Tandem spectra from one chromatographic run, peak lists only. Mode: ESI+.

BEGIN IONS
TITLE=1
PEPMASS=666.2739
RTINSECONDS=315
185.130 113
240.136 75
260.197 91
332.197 160
389.238 80
441.207 83
491.271 43
500.277 999
500.779 510
501.281 159
501.780 73
512.245 95
513.245 45
573.812 563
574.312 350
574.812 166
575.318 71
611.313 79
END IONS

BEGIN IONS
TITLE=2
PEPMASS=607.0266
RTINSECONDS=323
182.081 164
183.150 164
211.145 150
251.150 154
295.166 123
382.191 999
383.193 331
392.217 344
402.214 168
450.740 121
467.279 127
495.273 539
496.276 216
547.303 128
547.549 158
585.676 137
586.010 192
586.343 139
END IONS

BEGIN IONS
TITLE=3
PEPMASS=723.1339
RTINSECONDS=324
199.107 154
217.135 100
238.119 184
256.129 333
327.202 404
355.198 398
444.244 999
445.248 221
451.738 236
497.237 137
501.276 156
501.775 103
543.312 105
605.265 285
606.268 120
619.823 118
628.834 114
718.348 129
END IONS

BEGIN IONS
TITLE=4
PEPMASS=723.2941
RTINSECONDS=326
199.108 180
238.118 242
256.130 319
327.202 260
355.197 331
416.221 141
444.245 999
445.248 284
451.739 157
485.278 105
485.780 129
501.271 171
543.311 109
605.265 402
606.269 151
628.835 257
629.335 115
718.354 192
END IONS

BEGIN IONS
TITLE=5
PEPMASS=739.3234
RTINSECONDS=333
199.181 242
227.176 284
257.125 261
299.171 583
341.218 777
356.145 258
384.260 182
385.182 238
412.255 999
413.258 284
455.213 383
476.740 214
480.318 144
497.343 213
498.265 186
525.338 324
568.296 166
696.354 167
END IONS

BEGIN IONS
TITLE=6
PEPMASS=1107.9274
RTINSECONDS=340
241.069 58
259.080 99
295.104 100
339.095 56
381.314 56
421.345 502
422.349 245
423.358 73
439.356 999
440.359 328
441.364 66
457.367 313
458.370 123
553.387 80
571.399 79
597.378 76
615.386 71
633.397 61
END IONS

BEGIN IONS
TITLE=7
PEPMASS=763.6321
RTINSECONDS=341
169.097 131
229.119 127
282.181 341
316.166 165
376.186 195
387.223 999
388.147 72
388.227 225
473.237 139
510.292 102
516.281 83
534.290 234
535.294 112
544.276 307
545.278 73
629.364 93
657.357 277
658.362 91
END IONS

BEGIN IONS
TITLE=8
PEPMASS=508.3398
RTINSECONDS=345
217.134 900
218.136 93
233.160 50
245.129 999
246.131 186
263.138 375
360.191 179
361.194 90
392.197 165
393.202 60
410.210 58
493.255 68
END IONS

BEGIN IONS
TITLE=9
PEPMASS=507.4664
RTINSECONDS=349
201.104 49
217.134 845
218.138 183
227.176 774
228.179 168
245.129 999
246.131 140
263.139 337
264.142 94
265.144 39
360.190 218
361.194 82
392.196 222
393.202 51
410.206 57
END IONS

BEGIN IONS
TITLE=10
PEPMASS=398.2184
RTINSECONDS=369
159.081 43
172.096 149
186.092 34
187.112 64
204.102 156
215.107 214
216.110 54
232.132 49
233.118 59
243.101 35
260.127 111
261.113 142
264.065 46
274.107 66
276.122 71
278.139 999
279.142 235
292.119 60
END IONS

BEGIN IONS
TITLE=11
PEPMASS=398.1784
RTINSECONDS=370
167.069 41
172.097 133
204.102 90
214.123 53
215.107 200
216.110 49
232.133 37
243.104 52
260.128 115
261.113 116
262.115 43
264.063 51
274.107 189
276.123 79
278.139 999
279.141 168
292.115 48
304.097 44
END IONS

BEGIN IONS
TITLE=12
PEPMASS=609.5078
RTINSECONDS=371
211.145 84
233.165 61
261.160 56
316.185 60
385.244 55
387.236 56
398.158 77
401.219 64
419.230 116
513.756 51
532.313 55
550.825 63
553.780 999
554.280 664
554.782 292
555.285 68
601.299 78
603.518 56
END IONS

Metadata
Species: Sorangium cellulosum
Mass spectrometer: maXis 4G
Medium: M medium
Extract: culture extract
Strain: So ceGT47
Method: SPL-MS2
Project: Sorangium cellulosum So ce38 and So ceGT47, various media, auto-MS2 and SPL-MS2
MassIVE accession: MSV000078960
